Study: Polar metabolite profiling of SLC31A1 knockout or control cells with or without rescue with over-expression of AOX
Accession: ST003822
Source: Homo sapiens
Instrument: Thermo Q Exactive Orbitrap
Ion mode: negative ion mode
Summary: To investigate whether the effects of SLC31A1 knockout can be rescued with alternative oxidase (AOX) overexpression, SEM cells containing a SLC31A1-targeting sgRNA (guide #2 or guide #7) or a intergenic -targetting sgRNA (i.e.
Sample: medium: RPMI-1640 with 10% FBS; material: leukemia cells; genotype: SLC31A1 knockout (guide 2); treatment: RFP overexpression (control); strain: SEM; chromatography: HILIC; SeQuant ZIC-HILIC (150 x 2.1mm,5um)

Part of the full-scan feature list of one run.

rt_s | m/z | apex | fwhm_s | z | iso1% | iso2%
133 | 129.056 | 1.5e6 | 6 | - | - | -
133 | 125.988 | 9.9e5 | 5 | - | - | -
133 | 228.161 | 2.0e5 | 8 | - | - | -
133 | 71.014 | 8.8e4 | 54 | - | - | -
133 | 191.047 | 8.7e4 | 11 | - | - | -
133 | 130.931 | 7.9e4 | 17 | - | - | -
133 | 121.998 | 7.8e4 | 6 | - | - | -
134 | 503.982 | 3.1e5 | 10 | - | - | -
135 | 199.976 | 1.6e6 | 9 | - | - | -
135 | 182.046 | 5.0e5 | 12 | - | - | -
135 | 201.973 | 4.7e5 | 9 | - | - | -
135 | 236.003 | 4.5e5 | 9 | 1 | 15 | -
135 | 127.985 | 4.2e5 | 9 | - | - | -
135 | 149.072 | 4.0e5 | 14 | - | - | -
135 | 197.013 | 3.5e5 | 10 | - | - | -
135 | 192.013 | 2.7e5 | 12 | - | - | -
135 | 468.954 | 1.6e5 | 9 | - | - | -
135 | 130.059 | 1.2e5 | 10 | - | - | -
135 | 279.993 | 1.2e5 | 10 | - | - | -
135 | 649.989 | 1.1e5 | 51 | - | - | -
135 | 176.036 | 1.0e5 | 6 | - | - | -
135 | 199.010 | 1.0e5 | 8 | - | - | -
135 | 527.034 | 8.2e4 | 11 | 1 | 16 | -
135 | 248.080 | 7.9e4 | 11 | - | - | -
136 | 126.996 | 1.1e6 | 9 | - | - | -
136 | 320.090 | 6.4e5 | 10 | 1 | 18 | -
136 | 128.993 | 3.5e5 | 10 | - | - | -
136 | 141.983 | 3.3e5 | 9 | - | - | -
136 | 277.029 | 3.3e5 | 10 | - | - | -
136 | 178.984 | 3.2e5 | 11 | - | - | -
136 | 123.010 | 1.9e5 | 10 | - | - | -
136 | 547.078 | 1.8e5 | 13 | - | - | -
136 | 183.103 | 1.6e5 | 9 | - | - | -
136 | 178.982 | 1.5e5 | 15 | - | - | -
136 | 158.986 | 1.5e5 | 10 | - | - | -
136 | 275.068 | 1.4e5 | 14 | - | - | -
136 | 482.254 | 1.4e5 | 6 | - | - | -
136 | 504.984 | 1.1e5 | 6 | - | - | -
136 | 163.077 | 1.1e5 | 24 | - | - | -
136 | 71.890 | 9.9e4 | 6 | - | - | -
